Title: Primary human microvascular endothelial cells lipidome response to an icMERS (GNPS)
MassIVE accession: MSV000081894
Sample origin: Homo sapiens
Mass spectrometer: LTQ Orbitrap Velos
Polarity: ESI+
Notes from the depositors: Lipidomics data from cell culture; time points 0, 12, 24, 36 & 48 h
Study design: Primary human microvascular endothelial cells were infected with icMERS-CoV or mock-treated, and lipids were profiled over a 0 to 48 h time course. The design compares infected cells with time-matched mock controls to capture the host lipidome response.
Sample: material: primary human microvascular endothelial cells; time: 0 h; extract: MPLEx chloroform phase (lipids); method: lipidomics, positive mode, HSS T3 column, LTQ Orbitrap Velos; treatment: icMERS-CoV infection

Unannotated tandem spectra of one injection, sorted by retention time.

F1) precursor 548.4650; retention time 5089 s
strong (>30%): 531.491 530.647 490.534
medium (5-30%): 489.489 488.505 513.392 264.235 462.501 415.229 419.517 493.355 359.264 472.444 312.013 416.792 219.248 484.448 280.903 270.168 540.216 450.363 456.297

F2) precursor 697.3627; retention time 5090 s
strong (>30%): 680.194 323.349
medium (5-30%): 580.756 339.979 678.583 311.380 610.731
weak (<5%): 638.457 552.901 663.528 566.540 573.571 637.541 639.499 599.804 634.913 636.629 480.423 397.485 448.185 667.617 235.258

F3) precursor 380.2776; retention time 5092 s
strong (>30%): 362.428 363.308 346.218
medium (5-30%): 322.106 334.288 244.187 210.099 308.204 236.015 314.138 238.062 345.016 270.058 292.276 231.123 209.005 269.097 238.997 324.381 332.338 189.140 297.941

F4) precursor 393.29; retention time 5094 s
strong (>30%): 376.297
medium (5-30%): 375.404 281.269 149.047 150.044 151.046 280.125
weak (<5%): 349.241 320.032 168.018 377.174 361.421 355.362 335.026 384.825 347.686 263.203 169.168 309.125 155.109 69.100 357.406

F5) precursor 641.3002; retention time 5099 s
strong (>30%): 624.127 267.215
medium (5-30%): 340.006 622.852 524.575
weak (<5%): 283.352 583.366 311.330 538.917 139.168 371.419 510.480 537.176 297.104 633.506 581.458 153.126 136.998 585.672 167.102 562.595 455.352

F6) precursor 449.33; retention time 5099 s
strong (>30%): 290.167 291.195 289.152 309.263
medium (5-30%): 308.250 307.192 391.352 150.976
weak (<5%): 433.218 404.059 326.407 393.025 149.064 441.538 428.788 351.272 388.357 111.134 376.249 211.213 365.026 379.403

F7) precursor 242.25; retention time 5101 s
strong (>30%): 184.226 182.021 196.240
medium (5-30%): 225.169 224.202 200.066 182.946 158.016
weak (<5%): 201.109 206.221 154.180 179.066 207.208 185.118 169.166 177.175 208.263 102.071 113.144 181.100 171.197 212.167

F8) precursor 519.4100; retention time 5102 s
strong (>30%): 501.945 461.412 459.502 503.129 263.242 387.269
medium (5-30%): 435.406 123.101 460.353 379.322 206.168 268.195 326.204 378.009 212.200 361.298 445.364 401.698 388.225 405.131 434.494 421.044

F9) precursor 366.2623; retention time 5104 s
strong (>30%): 348.203 349.346 309.116 308.332 248.924
medium (5-30%): 280.916 240.235 306.145 340.064 307.045 88.078 298.119 186.146 291.363 305.130 125.104 230.225 106.067 198.232 261.291 208.908 151.116

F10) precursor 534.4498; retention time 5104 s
strong (>30%): 474.869 415.859 288.908
medium (5-30%): 492.878 475.870 347.923 372.839 229.154 104.868 209.093 222.243 220.813 443.148 379.157 238.292 141.098

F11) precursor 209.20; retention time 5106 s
strong (>30%): 149.012 191.003 166.987
medium (5-30%): 139.161
weak (<5%): 153.196 181.171 123.113

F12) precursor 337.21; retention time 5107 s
strong (>30%): 319.293 277.203
medium (5-30%): 254.314 295.182 279.099 252.939 320.354 105.112 145.106 149.050 259.181 166.134 179.121 137.104 225.115 310.189 194.251 116.926 309.233 294.211
weak (<5%): 159.194 193.138

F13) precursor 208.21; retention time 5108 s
strong (>30%): 100.112 182.190

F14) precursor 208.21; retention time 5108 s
strong (>30%): 149.094 167.072 190.135
medium (5-30%): 139.173 98.121

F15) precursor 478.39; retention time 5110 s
strong (>30%): 419.851
medium (5-30%): 304.904 102.127 322.914 360.838 167.993 418.855 103.130
weak (<5%): 177.171 267.225 337.858 139.130 263.902 460.845

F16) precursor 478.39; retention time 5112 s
strong (>30%): 460.435 461.304
medium (5-30%): 437.103 423.309 419.397 418.691 437.978 433.393 420.332 393.323 392.408 469.371 442.920 296.336 277.276 251.163 446.250 264.958 380.929 261.108 290.113 360.951

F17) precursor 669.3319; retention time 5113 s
strong (>30%): 652.218 295.226
medium (5-30%): 339.977 552.700 650.704 277.275 609.550 283.273
weak (<5%): 436.051 403.256 539.037 384.117 537.298 179.143 584.533 545.541 582.218 447.211 311.383 628.365 261.216 426.278

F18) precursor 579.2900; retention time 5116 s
strong (>30%): 301.133
medium (5-30%): 562.758
weak (<5%): 301.747 571.406 561.548 521.659 519.477

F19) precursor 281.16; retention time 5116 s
strong (>30%): 150.026 149.023 151.028
medium (5-30%): 247.208 149.928 188.215 257.942 255.155 255.124

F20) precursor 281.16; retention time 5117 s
strong (>30%): 207.044 206.134
medium (5-30%): 205.076 263.293 150.964 150.096 149.074
weak (<5%): 264.196 221.159 123.159 181.200 97.129 224.229 239.036 223.233 253.264 56.925 179.225 236.106

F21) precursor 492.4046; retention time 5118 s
strong (>30%): 447.373 475.459
medium (5-30%): 270.308 433.116 271.121 456.317 436.401 457.107 433.962 281.313 408.213 362.066 357.296 450.115 451.223 302.349 420.376 296.370 448.199 386.268 283.010 392.341

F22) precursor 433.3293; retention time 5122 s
strong (>30%): 289.173 275.103 141.074 127.101
medium (5-30%): 293.139 148.978 307.147 99.116 433.334 415.492 416.323 287.821 320.947 154.123
weak (<5%): 375.122 322.892 374.147 376.023 293.766 373.267 348.134 210.977

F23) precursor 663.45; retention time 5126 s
strong (>30%): 607.470
medium (5-30%): 551.400 646.894
weak (<5%): 608.416

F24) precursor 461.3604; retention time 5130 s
strong (>30%): 289.138 141.108 303.142 155.110 99.079 307.194
medium (5-30%): 321.193 149.052 113.093
weak (<5%): 167.032 140.151 139.107 444.489 403.212 287.117 401.288 387.201

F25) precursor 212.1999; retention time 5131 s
strong (>30%): 72.038 141.167 194.161 152.109 57.913
medium (5-30%): 195.206 126.159 153.069 88.122 171.213 177.213 178.210
weak (<5%): 142.170

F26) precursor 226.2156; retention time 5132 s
strong (>30%): 208.232 209.242 166.061 180.170 141.104 100.115
medium (5-30%): 193.193 164.151 169.197 185.017 156.112 140.151 151.153 57.968 181.104 155.194 191.154 198.197 150.161 186.053 126.043 192.230

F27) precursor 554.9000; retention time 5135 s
strong (>30%): 537.841 536.779
medium (5-30%): 470.329 496.882 538.596 495.339 353.271
weak (<5%): 479.438 441.095 292.161 313.378 497.564 296.371 552.364

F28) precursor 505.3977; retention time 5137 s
strong (>30%): 487.381 488.359 496.993 421.201 253.320 369.060
medium (5-30%): 447.281 308.285 385.264 420.094 470.392 464.182 323.228 491.093 429.378 333.262 482.759 434.151 443.401 345.751 137.104 347.111

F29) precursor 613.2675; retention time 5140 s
strong (>30%): 596.250
medium (5-30%): 239.101 594.976 340.116 357.229 604.886 555.581
weak (<5%): 553.382 355.200 578.480 550.828 529.128 358.222 528.258 359.000 217.195 566.524 586.447 381.249 374.162 597.565 502.462

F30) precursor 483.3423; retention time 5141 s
strong (>30%): 466.472 465.383 423.388 426.410 425.395 399.219
medium (5-30%): 343.304 442.291 455.697 329.261 351.318 475.038 447.487 440.318 467.507

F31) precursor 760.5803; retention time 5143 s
strong (>30%): 184.036
medium (5-30%): 619.711
weak (<5%): 742.876 606.629 743.741 701.229 503.221 614.921 725.649 575.344 478.101 661.566 504.165 605.690 675.642 281.254 585.391 479.316 531.362 432.202

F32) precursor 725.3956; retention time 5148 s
strong (>30%): 666.509 608.777 351.316 708.428 364.217 707.688 365.232
medium (5-30%): 340.094 627.673 333.351 665.598 594.771 607.676 706.911 362.294 601.429 717.175 651.583 591.444 683.250 640.575 690.202

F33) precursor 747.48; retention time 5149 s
strong (>30%): 184.073
medium (5-30%): 747.483 185.076 463.215 469.325
weak (<5%): 172.804 314.250 131.993 526.418 558.887 287.970

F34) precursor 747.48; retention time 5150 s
strong (>30%): 469.385
medium (5-30%): 301.166 606.598 184.089
weak (<5%): 704.936 730.854 729.669 689.456 470.263 623.721 687.209 649.644 255.288 586.661 659.671 738.211 688.328 605.830 510.300 739.310 463.357 245.264

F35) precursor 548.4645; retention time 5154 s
strong (>30%): 530.556 531.485 513.137 488.550 490.424
medium (5-30%): 348.329 491.352 270.191 540.628 462.503 137.091 135.079 489.346 409.160 312.369 327.252 532.309 376.312 355.228 459.368 277.257 243.060

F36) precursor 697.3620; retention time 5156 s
strong (>30%): 323.397 680.475 339.925 679.574
medium (5-30%): 580.737 311.328 639.502 573.563 638.703
weak (<5%): 678.228 635.836 552.706 599.539 547.353 469.454 681.718 595.505 301.263 506.944 375.239 520.486 275.220

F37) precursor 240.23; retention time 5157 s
strong (>30%): 181.086 182.015 222.243 194.202 180.215
medium (5-30%): 223.160 72.102 136.106 183.236 199.158 208.164 151.129 206.205 168.115 169.178 155.034 204.885 156.188
weak (<5%): 213.207 83.105 93.082 73.079

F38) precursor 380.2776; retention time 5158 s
strong (>30%): 362.381 363.309 364.236 295.305
medium (5-30%): 207.154 320.264 344.202 164.171 162.083 101.105 336.355 175.143 335.386 261.041 268.282 292.999 324.363 296.108 355.430 108.035 321.279 266.209

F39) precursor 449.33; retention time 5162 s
strong (>30%): 142.161 291.179 141.109 290.182 289.118 431.425 143.123 308.288 309.289
medium (5-30%): 307.251 389.351 149.132
weak (<5%): 413.509 391.449 221.217 365.356 336.230 364.099 433.219 373.113 287.717 393.337

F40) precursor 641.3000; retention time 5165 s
strong (>30%): 624.350 267.282 623.729
medium (5-30%): 340.098 622.780 524.738
weak (<5%): 510.820 614.518 311.337 583.398 553.130 630.455 493.544 606.591 621.497 442.217 508.358 396.359 537.477 547.181 350.302 295.295

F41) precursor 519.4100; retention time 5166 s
strong (>30%): 501.679 462.506 503.439 435.129 239.240
medium (5-30%): 219.150 389.293 463.349 309.341 433.853 477.208 377.761 456.087 362.281 184.994 375.173 511.342 487.269 458.049 296.016 461.412 281.337

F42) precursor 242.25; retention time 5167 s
strong (>30%): 182.026 143.006 183.098 196.221 225.177
medium (5-30%): 185.102 152.142 197.197 84.106 214.167 138.155
weak (<5%): 195.080 154.193 226.209 83.079 210.222 58.998 215.174 206.154 123.157 199.095

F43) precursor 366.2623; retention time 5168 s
strong (>30%): 197.059 182.993 321.296 209.766 236.852 188.219 227.145

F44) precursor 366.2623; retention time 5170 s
strong (>30%): 309.022 349.345 348.398 331.361 279.325 306.135
medium (5-30%): 339.335 178.200 311.174 198.942 307.152 280.838 324.278 292.253 225.213 340.127 266.978 295.098 291.267 234.207 304.774 227.122

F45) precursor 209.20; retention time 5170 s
strong (>30%): 149.035 191.030 167.086
weak (<5%): 167.877

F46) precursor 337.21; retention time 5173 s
strong (>30%): 319.316 295.279 235.286 233.000 280.231 278.993 320.248 181.190
medium (5-30%): 260.266 276.151 169.167 277.267 195.097 227.232 253.006 220.174 321.187 215.270 95.110 112.931 251.263
weak (<5%): 245.197

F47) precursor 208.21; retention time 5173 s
strong (>30%): 182.190 100.112 139.123

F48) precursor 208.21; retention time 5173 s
strong (>30%): 191.166 149.137 190.184 165.995
medium (5-30%): 113.088 182.928 152.128 177.071 166.994 151.072 168.079

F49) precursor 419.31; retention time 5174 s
strong (>30%): 360.838
medium (5-30%): 149.023
weak (<5%): 91.978 287.168 293.962

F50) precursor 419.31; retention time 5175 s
strong (>30%): 275.096 127.075
medium (5-30%): 401.388 149.114 293.218 402.285 261.009 141.158 289.160 113.133 383.208 181.129 361.084 307.104 279.197
weak (<5%): 335.012 349.749 334.279 223.257 267.182 218.236 268.255

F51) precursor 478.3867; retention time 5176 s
strong (>30%): 419.851 360.838
medium (5-30%): 102.127 304.903 322.913 167.993 263.900 366.854 279.320 393.928
weak (<5%): 350.762 111.961 196.108 143.934 140.873 152.022 225.117

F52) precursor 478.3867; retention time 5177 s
strong (>30%): 460.308 461.243
medium (5-30%): 419.993 421.115 168.017 434.167 419.081 293.237 469.962 399.281 449.126 442.141 253.105 462.293 378.173 240.156 103.143 249.084 165.108
weak (<5%): 212.961 464.354 438.142

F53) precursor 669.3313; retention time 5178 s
strong (>30%): 295.271 652.431 651.701
medium (5-30%): 340.028 277.313 552.695 436.080 283.287
weak (<5%): 311.345 649.658 468.431 609.716 653.602 544.823 650.470 611.311 180.963 606.826 387.105 439.174 413.250 612.416

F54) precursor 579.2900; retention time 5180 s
strong (>30%): 301.153
medium (5-30%): 562.688
weak (<5%): 571.268 561.250 519.450 520.556 518.466

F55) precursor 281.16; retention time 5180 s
strong (>30%): 151.028 150.026 149.023
medium (5-30%): 245.229 150.922 192.896 170.111 195.154 233.199 173.822 192.909

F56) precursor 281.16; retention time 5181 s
strong (>30%): 207.067 206.098
medium (5-30%): 205.080 151.067 263.195 264.242 150.115 149.064 221.042
weak (<5%): 222.218 239.160 147.161 245.265 188.988 179.166 240.057 227.251 191.197

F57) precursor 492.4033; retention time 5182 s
strong (>30%): 474.470 433.411 447.419 484.233 432.322 270.271 181.130
medium (5-30%): 434.383 170.056 347.305 357.146 456.203 450.755 372.858 329.191 475.453 305.905 278.121 459.663 120.954 376.382 391.294

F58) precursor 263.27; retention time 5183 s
strong (>30%): 132.138
weak (<5%): 245.226 113.155 124.923 190.104 104.084

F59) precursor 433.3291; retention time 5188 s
strong (>30%): 289.279 275.082 141.109 127.065 85.079 293.161
medium (5-30%): 307.247 149.103 416.293 320.928 322.960 415.454
weak (<5%): 154.142 375.013 424.670 279.240 388.180 373.185 399.274 155.178 219.252 273.207

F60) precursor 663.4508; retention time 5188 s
strong (>30%): 495.264 551.327
medium (5-30%): 607.389 439.201
weak (<5%): 663.449
